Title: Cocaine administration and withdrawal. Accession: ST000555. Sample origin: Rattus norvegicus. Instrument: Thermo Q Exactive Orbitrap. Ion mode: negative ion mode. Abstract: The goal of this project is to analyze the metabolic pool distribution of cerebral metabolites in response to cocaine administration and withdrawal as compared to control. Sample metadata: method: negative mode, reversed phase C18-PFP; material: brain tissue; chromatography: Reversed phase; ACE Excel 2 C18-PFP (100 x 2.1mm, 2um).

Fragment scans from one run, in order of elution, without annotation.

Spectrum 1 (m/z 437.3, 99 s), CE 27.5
mz = [127.9, 275.2, 290.1, 308.2, 309.1, 362.2, 363.2, 419.2, 420.2]
y = [0.077, 0.037, 0.106, 0.311, 0.042, 0.299, 0.036, 1.000, 0.191]

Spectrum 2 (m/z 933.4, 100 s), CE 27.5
mz = [743.4, 897.5, 915.4, 916.4]
y = [0.059, 0.052, 1.000, 0.365]

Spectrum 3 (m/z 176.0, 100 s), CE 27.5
mz = [131.9, 147.0, 148.0, 156.9, 175.9]
y = [0.009, 0.007, 0.068, 0.011, 1.000]

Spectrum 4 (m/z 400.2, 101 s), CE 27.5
mz = [194.1, 195.2, 238.0, 356.2, 357.1]
y = [1.000, 0.058, 0.270, 0.592, 0.047]

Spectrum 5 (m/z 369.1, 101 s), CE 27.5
mz = [169.0, 181.0, 199.0, 202.0, 211.0, 243.0, 249.1, 261.1, 271.2, 279.1, 289.2, 296.2, 309.1, 352.1]
y = [0.107, 0.151, 0.601, 0.562, 0.109, 0.620, 0.177, 0.488, 0.205, 0.182, 0.043, 0.113, 0.058, 1.000]

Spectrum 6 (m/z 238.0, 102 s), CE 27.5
mz = [194.1]
y = [1.000]

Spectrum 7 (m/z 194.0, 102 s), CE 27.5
mz = [122.9, 124.0, 135.1, 194.1]
y = [1.000, 0.068, 0.269, 0.848]

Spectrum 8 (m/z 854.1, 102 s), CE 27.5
mz = [272.2, 372.2, 501.1, 581.1, 725.1, 726.2, 836.2]
y = [0.092, 0.202, 0.494, 0.141, 1.000, 0.055, 0.136]

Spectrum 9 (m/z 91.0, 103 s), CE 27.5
mz = [59.0, 70.9, 88.9, 91.0]
y = [0.071, 0.098, 0.039, 1.000]

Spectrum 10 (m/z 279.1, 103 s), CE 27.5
mz = [235.0, 236.1]
y = [1.000, 0.120]

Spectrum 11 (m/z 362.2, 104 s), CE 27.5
mz = [127.0, 180.0, 190.1, 234.1, 235.1, 238.0, 256.0, 273.1, 343.1, 344.2]
y = [0.034, 0.113, 0.136, 1.000, 0.113, 0.088, 0.040, 0.037, 0.042, 0.032]

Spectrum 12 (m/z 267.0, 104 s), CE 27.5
mz = [194.1, 206.0, 223.1, 250.0]
y = [0.069, 0.669, 0.138, 1.000]

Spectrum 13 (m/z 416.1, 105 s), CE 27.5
mz = [125.0, 126.0, 176.0, 218.0, 223.0, 230.0, 290.1, 372.0, 373.1, 374.1, 397.4, 398.2, 399.2]
y = [1.000, 0.054, 0.072, 0.043, 0.039, 0.317, 0.275, 0.031, 0.377, 0.325, 0.046, 0.039, 0.058]

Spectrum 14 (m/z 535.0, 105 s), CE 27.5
mz = [206.0, 249.9, 267.0]
y = [0.041, 0.033, 1.000]

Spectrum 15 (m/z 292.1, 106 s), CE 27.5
mz = [101.0, 130.0, 161.0, 172.2, 202.0, 232.0, 244.1, 274.2]
y = [0.049, 0.129, 0.070, 0.045, 1.000, 0.079, 0.427, 0.063]

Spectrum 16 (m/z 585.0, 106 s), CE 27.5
mz = [202.0, 244.0, 292.0]
y = [0.163, 0.058, 1.000]

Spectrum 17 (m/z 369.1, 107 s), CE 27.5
mz = [169.0, 181.1, 199.1, 202.0, 211.1, 231.0, 243.1, 249.1, 261.1, 271.1, 279.2, 296.0, 309.2, 352.1]
y = [0.070, 0.101, 0.383, 0.317, 0.062, 0.030, 0.302, 0.088, 0.211, 0.083, 0.065, 0.063, 0.038, 1.000]

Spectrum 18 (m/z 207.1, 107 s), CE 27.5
mz = [190.0]
y = [1.000]

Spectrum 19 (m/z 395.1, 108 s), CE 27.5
mz = [135.0, 315.1, 316.2]
y = [0.043, 1.000, 0.142]

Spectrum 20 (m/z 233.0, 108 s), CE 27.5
mz = [80.9, 97.0, 153.0, 154.0]
y = [0.044, 0.031, 1.000, 0.069]

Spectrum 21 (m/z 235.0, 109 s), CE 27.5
mz = [80.9, 153.1, 154.0, 155.0]
y = [0.044, 0.686, 1.000, 0.089]

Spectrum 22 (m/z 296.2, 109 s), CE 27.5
mz = [133.0, 150.0, 150.9, 164.0, 191.0, 206.0, 255.0, 264.0, 278.1]
y = [0.094, 1.000, 0.078, 0.100, 0.035, 0.127, 0.037, 0.066, 0.038]

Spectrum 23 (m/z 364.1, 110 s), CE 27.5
mz = [217.1, 277.1, 278.2, 319.1]
y = [0.032, 1.000, 0.100, 0.054]

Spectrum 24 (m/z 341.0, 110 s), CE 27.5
mz = [297.0]
y = [1.000]

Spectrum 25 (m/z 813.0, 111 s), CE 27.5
mz = [270.1, 446.2, 459.2, 554.1, 590.5, 621.2, 664.2, 714.1, 725.1, 770.6, 781.6, 793.8, 795.1, 796.1]
y = [0.306, 0.244, 0.420, 0.360, 0.277, 0.271, 0.315, 1.000, 0.238, 0.219, 0.458, 0.561, 0.244, 0.443]

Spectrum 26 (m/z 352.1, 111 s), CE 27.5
mz = [308.1, 334.0]
y = [1.000, 0.032]

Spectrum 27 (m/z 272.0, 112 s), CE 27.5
mz = [192.1, 193.1]
y = [1.000, 0.058]

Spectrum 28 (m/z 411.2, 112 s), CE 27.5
mz = [128.0, 134.0, 281.1, 282.1]
y = [1.000, 0.807, 0.035, 0.169]

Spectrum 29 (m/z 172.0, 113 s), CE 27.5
mz = [154.1, 172.1]
y = [1.000, 0.159]

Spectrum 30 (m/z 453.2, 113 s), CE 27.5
mz = [187.1, 221.2, 231.0, 337.2, 435.2]
y = [0.033, 0.055, 1.000, 0.066, 0.050]

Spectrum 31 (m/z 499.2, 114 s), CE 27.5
mz = [179.1, 210.0, 226.0, 254.1, 272.1, 273.1]
y = [0.036, 0.032, 0.095, 0.108, 1.000, 0.040]

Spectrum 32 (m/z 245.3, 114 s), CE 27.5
mz = [74.0, 129.0, 170.1, 173.0, 174.0, 227.1]
y = [0.042, 0.062, 0.065, 1.000, 0.054, 0.193]

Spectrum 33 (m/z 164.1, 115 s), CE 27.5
mz = [147.2, 164.0]
y = [1.000, 0.349]

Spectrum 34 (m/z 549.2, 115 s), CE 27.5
mz = [190.0, 192.1, 196.1, 284.2, 310.2, 340.2, 343.2, 352.0, 353.3, 354.2, 358.1, 387.1, 490.1, 531.3]
y = [0.364, 0.148, 0.295, 0.049, 0.234, 0.040, 0.120, 0.655, 0.167, 0.541, 0.820, 1.000, 0.055, 0.038]

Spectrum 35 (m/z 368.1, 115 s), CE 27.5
mz = [164.1, 206.0, 259.1, 287.1, 288.2, 289.2, 295.0, 306.1, 323.1, 324.2, 350.4, 351.2]
y = [0.306, 0.039, 1.000, 0.632, 0.109, 0.038, 0.047, 0.048, 0.072, 0.037, 0.059, 0.216]

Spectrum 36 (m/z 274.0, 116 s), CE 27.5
mz = [192.1, 194.1, 195.1]
y = [0.053, 1.000, 0.044]

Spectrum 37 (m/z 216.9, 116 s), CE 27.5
mz = [79.9, 80.9, 137.0, 138.1, 217.0]
y = [0.064, 0.150, 1.000, 0.033, 0.104]

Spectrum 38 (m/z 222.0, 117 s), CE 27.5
mz = [178.2]
y = [1.000]

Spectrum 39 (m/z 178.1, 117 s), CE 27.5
mz = [58.1, 119.0, 178.0]
y = [0.078, 0.020, 1.000]

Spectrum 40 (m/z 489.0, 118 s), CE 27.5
mz = [178.0, 222.0]
y = [0.553, 1.000]

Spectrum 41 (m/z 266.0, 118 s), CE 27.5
mz = [134.0]
y = [1.000]

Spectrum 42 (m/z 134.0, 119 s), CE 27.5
mz = [133.3, 133.9]
y = [0.048, 1.000]

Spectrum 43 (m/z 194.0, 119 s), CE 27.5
mz = [120.9, 148.9, 149.9, 166.0, 179.0, 193.9]
y = [0.103, 1.000, 0.060, 0.080, 0.292, 0.726]

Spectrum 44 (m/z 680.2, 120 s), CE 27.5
mz = [194.0, 221.0, 287.0, 323.1, 341.2, 383.1, 407.2, 485.0, 486.1]
y = [0.073, 0.170, 0.034, 0.030, 0.057, 0.256, 0.177, 1.000, 0.084]

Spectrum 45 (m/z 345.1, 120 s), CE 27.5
mz = [263.2, 265.1, 266.1]
y = [0.154, 1.000, 0.111]

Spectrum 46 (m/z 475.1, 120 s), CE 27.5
mz = [253.0]
y = [1.000]

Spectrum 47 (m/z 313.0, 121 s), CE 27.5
mz = [233.1, 234.0, 268.0]
y = [1.000, 0.131, 0.038]

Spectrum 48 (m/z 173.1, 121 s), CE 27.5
mz = [80.0, 92.9, 109.0, 129.0, 131.0, 146.0, 147.0, 154.0, 155.1, 173.0]
y = [0.057, 0.158, 0.011, 0.010, 0.018, 0.327, 0.018, 0.040, 0.015, 1.000]

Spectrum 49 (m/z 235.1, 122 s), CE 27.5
mz = [73.9, 159.9, 161.0, 191.0, 192.1]
y = [0.089, 1.000, 0.060, 0.567, 0.039]

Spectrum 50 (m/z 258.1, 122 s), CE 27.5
mz = [80.9, 178.1, 179.1]
y = [0.047, 1.000, 0.064]

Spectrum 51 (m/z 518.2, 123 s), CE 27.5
mz = [194.0]
y = [1.000]

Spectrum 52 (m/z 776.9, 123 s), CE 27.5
mz = [258.0, 518.3]
y = [1.000, 0.033]

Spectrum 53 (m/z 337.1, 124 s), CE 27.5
mz = [247.0, 249.1, 250.2, 291.1, 292.9, 294.1, 319.0, 320.0]
y = [0.038, 0.657, 0.098, 0.589, 1.000, 0.125, 0.378, 0.041]

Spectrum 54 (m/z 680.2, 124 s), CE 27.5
mz = [194.1, 221.0, 323.2, 338.1, 383.2, 407.1, 408.2, 425.1, 485.2, 486.2]
y = [0.196, 0.148, 0.039, 0.120, 0.126, 0.404, 0.060, 0.054, 1.000, 0.139]

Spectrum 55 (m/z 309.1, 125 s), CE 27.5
mz = [96.9, 128.0, 181.0, 185.1, 229.1, 230.2, 265.0, 266.1, 290.0, 291.1, 292.2]
y = [1.000, 0.067, 0.067, 0.096, 0.448, 0.310, 0.645, 0.136, 0.037, 0.353, 0.041]

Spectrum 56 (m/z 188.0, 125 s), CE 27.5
mz = [144.0]
y = [1.000]

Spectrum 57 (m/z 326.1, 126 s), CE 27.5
mz = [164.1, 236.0, 266.0, 278.1, 308.1]
y = [0.155, 1.000, 0.054, 0.507, 0.038]

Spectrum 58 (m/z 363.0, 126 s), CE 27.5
mz = [207.1, 222.1, 237.0, 238.1, 268.1, 281.0, 283.1]
y = [0.041, 0.092, 1.000, 0.105, 0.041, 0.044, 0.130]

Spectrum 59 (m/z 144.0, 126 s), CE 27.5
mz = [143.2, 143.9]
y = [0.097, 1.000]

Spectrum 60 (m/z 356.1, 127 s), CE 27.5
mz = [194.0]
y = [1.000]
